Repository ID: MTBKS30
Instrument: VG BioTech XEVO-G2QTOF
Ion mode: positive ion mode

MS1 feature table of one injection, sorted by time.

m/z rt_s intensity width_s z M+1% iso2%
279.231 519 2.2e2 3 - - -
505.208 519 1.2e2 2 - - -
293.207 520 2.2e2 2 - - -
156.989 520 1.9e2 2 - - -
112.521 520 1.9e2 6 - - -
188.954 520 1.7e2 6 - - -
165.984 520 1.1e2 1 - - -
190.961 520 1.4e2 1 - - -
182.980 520 1.3e2 1 - - -
163.039 520 3.8e2 2 - - -
449.102 520 2.1e2 2 - - -
335.202 520 1.4e2 3 - - -
90.503 520 3.6e2 3 - - -
140.991 520 1.7e2 2 - - -
355.105 520 1.3e2 2 - - -
297.251 521 1.4e2 3 - - -
112.515 521 1.8e2 4 - - -
148.058 521 1.7e2 3 - - -
476.278 521 1.5e2 1 - - -
151.037 521 1.1e2 6 - - -
147.932 522 1.8e2 6 - - -
113.020 522 1.7e2 2 - - -
114.015 522 1.1e2 3 - - -
139.986 523 3.5e2 6 - - -
110.018 523 2.9e2 3 - - -
91.502 523 2.2e2 7 - - -
102.032 523 1.5e2 4 - - -
134.044 523 1.2e2 4 - - -
163.041 524 3.6e2 2 - - -
223.987 524 1.6e2 2 - - -
224.162 524 1.6e2 1 - - -
449.116 524 1.3e2 2 - - -
131.538 524 1.3e2 4 - - -
279.234 524 4.0e2 1 - - -
94.044 524 1.7e2 1 - - -
648.214 524 1.6e2 3 - - -
213.186 524 1.5e2 1 - - -
153.128 524 1.5e2 4 - - -
131.533 524 1.4e2 3 - - -
171.149 524 1.2e2 3 - - -
190.958 525 2.0e2 1 - - -
156.992 525 1.7e2 1 - - -
281.253 525 1.6e2 5 - - -
91.505 525 1.7e2 4 - - -
437.271 526 2.2e2 3 - - -
227.198 526 2.1e2 1 - - -
141.984 526 1.5e2 1 - - -
132.531 526 1.4e2 2 - - -
186.977 526 1.3e2 3 - - -
329.250 526 1.3e2 2 - - -
148.056 526 1.3e2 1 - - -
113.016 526 4.1e2 4 - - -
142.124 526 3.3e2 2 - - -
130.052 526 1.6e2 2 - - -
190.954 526 1.3e2 1 - - -
142.985 526 1.2e2 2 - - -
111.519 526 2.4e2 1 - - -
449.104 526 1.8e2 2 - - -
195.990 527 1.3e2 2 - - -
186.981 527 2.5e2 4 - - -
91.502 527 2.3e2 2 - - -
251.197 527 1.3e2 1 - - -
223.987 527 1.6e2 3 - - -
188.957 527 1.1e2 7 - - -
281.247 527 1.9e2 4 - - -
130.048 527 1.4e2 2 - - -
147.929 527 1.3e2 3 - - -
182.961 528 1.7e2 2 - - -
143.959 528 1.2e2 3 - - -
295.233 528 1.3e2 2 - - -
449.111 528 2.5e2 2 - - -
223.063 528 1.2e2 2 - - -
112.519 529 2.5e2 6 - - -
91.504 529 2.0e2 1 - - -
140.995 529 1.6e2 4 - - -
109.520 529 1.5e2 2 - - -
335.202 529 1.3e2 3 - - -
101.070 529 1.3e2 2 - - -
149.932 529 1.4e2 1 - - -
158.960 530 2.6e2 2 - - -
112.516 530 2.2e2 2 - - -
139.991 530 3.0e2 2 - - -
131.533 530 2.0e2 4 - - -
148.060 530 1.9e2 4 - - -
329.246 530 1.3e2 1 - - -
147.931 530 1.2e2 4 - - -
223.989 530 1.1e2 1 - - -
171.149 531 1.4e2 2 - - -
158.986 531 1.5e2 1 - - -
130.050 531 1.4e2 3 - - -
128.107 531 1.3e2 2 - - -
165.984 531 1.2e2 5 - - -
224.165 532 1.7e2 5 - - -
195.995 532 1.1e2 4 - - -
110.020 532 2.2e2 3 - - -
279.233 532 2.1e2 1 - - -
227.203 532 1.1e2 4 - - -
279.230 532 3.1e2 6 - - -
449.097 532 2.0e2 3 - - -
281.241 532 2.0e2 4 - - -
158.963 534 2.5e2 4 - - -
131.530 534 1.1e2 1 - - -
130.047 535 1.3e2 3 - - -
158.961 535 2.7e2 5 - - -
186.979 535 2.6e2 6 - - -
335.200 535 1.8e2 2 - - -
113.017 535 2.6e2 3 - - -
140.993 535 1.7e2 4 - - -
171.145 536 2.8e2 1 - - -
213.186 536 2.4e2 1 - - -
182.961 536 1.5e2 5 - - -
156.991 536 2.1e2 6 - - -
108.022 536 1.1e2 2 - - -
113.016 536 2.8e2 5 - - -
142.122 536 2.6e2 3 - - -
188.956 536 1.5e2 2 - - -
94.045 537 1.8e2 5 - - -
147.931 537 1.5e2 3 - - -
140.997 537 1.4e2 2 - - -
114.017 537 1.2e2 1 - - -
85.076 537 1.2e2 2 - - -
449.106 538 1.7e2 3 - - -
148.059 538 2.3e2 1 - - -
130.050 538 1.6e2 2 - - -
149.933 538 1.2e2 2 - - -
281.247 538 2.0e2 1 - - -
277.215 538 1.3e2 2 - - -
140.991 538 1.2e2 5 - - -
131.533 539 1.9e2 1 - - -
355.095 539 1.5e2 1 - - -
89.507 539 1.1e2 2 - - -
213.188 539 1.2e2 3 - - -
115.964 539 1.1e2 2 - - -
223.988 540 1.7e2 3 - - -
149.927 540 1.7e2 2 - - -
147.931 540 1.5e2 5 - - -
130.046 540 1.2e2 2 - - -
143.958 541 1.2e2 6 - - -
113.014 541 2.7e2 2 - - -
90.509 541 2.7e2 8 - - -
648.224 541 1.3e2 2 - - -
284.911 541 1.3e2 3 - - -
449.106 542 2.7e2 2 - - -
355.094 542 1.4e2 3 - - -
151.033 542 1.3e2 5 - - -
91.503 542 2.7e2 4 - - -
449.113 542 2.2e2 5 - - -
297.244 542 2.0e2 7 - - -
224.168 542 1.6e2 4 - - -
94.045 542 1.6e2 4 - - -
101.072 542 1.3e2 6 - - -
113.016 542 4.0e2 4 - - -
158.964 542 2.3e2 3 - - -
279.233 542 2.2e2 5 - - -
140.995 542 1.8e2 4 - - -
335.193 542 1.1e2 4 - - -
188.958 543 1.9e2 4 - - -
112.519 544 3.7e2 7 - - -
110.019 544 3.0e2 3 - - -
227.198 544 2.0e2 3 - - -
251.136 544 1.4e2 3 - - -
281.248 545 2.8e2 5 - - -
91.506 545 1.8e2 2 - - -
116.072 545 1.4e2 4 - - -
141.986 545 1.4e2 3 - - -
130.050 545 2.1e2 3 - - -
182.961 545 1.6e2 4 - - -
353.206 545 1.3e2 3 - - -
94.044 546 1.9e2 1 - - -
224.163 546 1.6e2 5 - - -
140.991 546 1.4e2 2 - - -
190.957 546 1.8e2 4 - - -
114.015 546 1.1e2 1 - - -
255.230 546 1.3e2 2 - - -
521.354 547 1.4e2 4 - - -
156.991 547 1.4e2 4 - - -
281.245 547 2.4e2 2 - - -
141.983 547 1.7e2 1 - - -
449.103 547 1.4e2 3 - - -
99.512 547 1.3e2 2 - - -
176.089 547 1.1e2 2 - - -
279.226 547 1.6e2 3 - - -
335.200 547 1.1e2 3 - - -
151.035 547 1.3e2 2 - - -
169.974 547 1.2e2 2 - - -
186.984 548 2.3e2 2 - - -
478.300 548 2.1e2 2 - - -
113.018 548 2.8e2 1 - - -
521.345 548 2.1e2 4 - - -
153.127 548 1.2e2 2 - - -
132.533 548 1.2e2 2 - - -
158.959 548 1.9e2 2 - - -
381.083 548 1.5e2 1 - - -
101.071 548 1.3e2 2 - - -
169.087 548 1.2e2 3 - - -
102.034 549 1.6e2 2 - - -
297.240 549 1.5e2 3 - - -
355.102 549 1.2e2 3 - - -
279.231 549 2.8e2 3 - - -
149.019 549 1.3e2 6 - - -
